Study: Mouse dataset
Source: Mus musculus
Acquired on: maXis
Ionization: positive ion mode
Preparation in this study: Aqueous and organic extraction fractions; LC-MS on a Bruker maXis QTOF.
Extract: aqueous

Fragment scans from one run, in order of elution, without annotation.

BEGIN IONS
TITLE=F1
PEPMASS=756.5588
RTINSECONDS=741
74.8972 2
135.0041 3
176.9921 2
184.0724 34
185.0748 4
224.0276 2
243.8893 3
293.0657 2
300.8473 3
304.9483 3
310.1628 3
314.2432 3
323.2455 3
325.2057 2
344.1327 3
367.2663 2
383.1016 2
386.7720 3
406.1043 2
462.3267 2
595.5013 2
604.0405 3
676.5551 3
691.7919 2
717.4359 2
753.5371 4
754.0579 4
756.5579 100
END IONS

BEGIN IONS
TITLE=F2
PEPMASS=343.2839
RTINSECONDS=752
69.9989 9
96.0767 11
98.9826 8
107.0973 11
124.9994 16
165.0937 9
167.9496 11
169.1044 8
174.9040 9
184.0735 100
185.0769 8
186.0791 9
186.1008 6
217.1935 8
225.0954 7
229.1535 8
229.1987 8
235.9884 9
236.1138 10
236.2392 7
264.2662 73
265.1160 7
265.2722 17
266.2709 7
316.0015 8
323.2349 7
341.2000 8
341.7188 8
END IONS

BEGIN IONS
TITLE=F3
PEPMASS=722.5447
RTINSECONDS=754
135.1245 3
146.9820 24
164.9922 4
184.0714 30
185.0755 11
247.2327 3
282.2809 4
298.2708 4
304.9380 5
318.2980 4
456.2915 3
502.4995 17
503.5009 6
510.7546 4
520.5151 14
521.5071 4
539.5226 7
542.4862 97
543.4904 23
544.4940 4
557.5347 8
666.4836 100
666.5701 5
667.4857 24
694.0159 4
697.4677 4
720.5508 3
722.5541 6
END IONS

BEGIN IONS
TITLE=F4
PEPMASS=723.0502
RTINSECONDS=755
125.0077 3
146.9827 16
184.0710 18
185.0805 3
233.1688 2
280.2646 5
282.2846 6
319.2968 2
362.2582 2
463.8129 3
502.4914 8
503.5038 3
503.5476 2
516.7634 2
520.5066 7
523.3896 2
539.5154 2
542.4890 100
543.4944 23
562.3817 2
666.4799 78
667.4819 33
668.4869 4
682.4523 3
693.0126 3
693.5278 4
721.4911 2
723.0540 3
END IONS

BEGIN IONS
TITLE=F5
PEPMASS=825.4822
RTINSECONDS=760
104.1065 5
146.9824 6
155.0903 5
184.0718 100
196.9797 4
262.0468 5
305.9792 51
306.9757 12
307.0514 5
337.2731 5
412.9919 5
477.2520 6
483.8508 4
492.2064 4
493.0811 4
501.1970 4
503.2845 4
510.9438 4
520.5254 4
523.2545 5
540.4692 5
545.9055 5
621.5054 7
643.4727 6
707.5455 5
750.5059 5
767.4522 8
825.4859 13
END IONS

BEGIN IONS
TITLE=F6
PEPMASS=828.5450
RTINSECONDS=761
104.1075 4
105.1128 4
135.1199 5
136.0701 4
146.9775 10
167.0687 5
184.0721 100
185.0734 6
282.9271 4
305.1675 4
305.9779 25
306.9831 5
338.2731 5
349.2690 4
520.5023 4
524.1414 4
524.2599 4
542.4836 4
643.4787 13
644.4603 5
725.5428 4
767.4529 5
768.4697 6
815.5270 4
825.4751 5
826.4847 6
826.5362 9
828.5422 9
END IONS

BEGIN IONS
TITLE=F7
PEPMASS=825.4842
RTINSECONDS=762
107.0890 10
184.0743 100
185.0770 12
198.8921 9
206.0538 17
208.0613 10
305.9809 67
306.9793 22
307.9910 14
325.9840 11
392.0664 8
395.2966 8
412.2883 9
464.1904 15
470.7568 10
523.2578 8
524.3237 9
526.3536 9
542.4836 11
606.2587 9
643.4699 17
644.4686 13
669.5388 9
708.5227 12
724.5311 9
756.5808 10
767.4603 15
768.4751 11
END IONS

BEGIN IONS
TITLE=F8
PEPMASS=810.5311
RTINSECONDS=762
133.1009 7
184.0243 8
184.0718 100
185.0762 11
195.0237 6
207.9966 8
266.9924 8
290.9301 6
302.1088 8
311.1522 7
364.3736 6
396.2270 6
421.2430 8
432.3315 7
505.1882 7
522.1249 6
542.4855 14
543.5009 8
615.8767 8
626.5188 8
627.5215 11
666.4870 12
667.4741 8
725.5676 10
726.5552 9
749.4903 11
806.5564 9
808.5714 12
END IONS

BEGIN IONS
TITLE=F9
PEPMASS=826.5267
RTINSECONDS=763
104.1115 6
125.0011 6
143.0929 7
146.9802 15
184.0726 100
185.0757 9
305.9806 47
306.9780 8
388.1591 7
389.2617 6
424.8739 5
487.2189 11
500.3063 6
512.8664 5
546.5333 5
636.1778 6
643.4684 22
644.4834 9
644.7451 6
648.4850 9
725.5526 6
738.5526 9
739.5405 9
746.9605 5
767.4568 16
768.4757 6
798.5375 6
826.5211 20
END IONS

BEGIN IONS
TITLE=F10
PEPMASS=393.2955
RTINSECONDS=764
104.1133 12
105.0027 13
106.9182 12
126.9691 14
133.0963 12
149.0229 20
156.9908 11
162.9440 30
172.9565 12
174.9859 12
176.9075 13
180.9579 25
184.0717 16
219.0630 13
240.0300 26
252.1543 12
264.2712 44
273.1542 12
276.9771 13
282.1599 11
289.2624 13
297.1103 13
322.0909 12
362.2607 35
362.7608 11
371.2617 15
380.2246 11
393.2947 100
END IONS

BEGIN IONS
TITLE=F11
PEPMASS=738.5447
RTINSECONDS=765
75.0006 4
126.0201 4
126.0536 4
128.1019 4
133.1009 4
149.1333 4
184.0723 56
185.0728 6
217.1935 4
228.0131 4
337.2481 4
390.9126 4
414.2182 4
447.2645 4
462.2920 4
463.2648 4
480.2773 8
481.2763 4
482.2757 4
538.3982 4
547.3151 4
556.5238 4
568.1309 4
597.4918 5
670.3011 4
680.4366 4
736.5588 4
738.5453 100
END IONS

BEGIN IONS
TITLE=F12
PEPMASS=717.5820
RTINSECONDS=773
104.1052 4
124.9954 7
153.9251 5
157.8286 4
184.0733 100
252.2703 17
253.2743 6
264.2667 63
265.2700 9
266.2719 7
268.8785 4
273.2713 4
282.2799 14
283.2791 7
318.2956 6
449.9326 4
506.4859 8
518.4924 17
519.4949 9
536.4997 5
537.5097 5
538.5193 23
539.3775 5
539.5153 5
556.5402 7
557.5432 6
698.5522 8
715.5408 5
END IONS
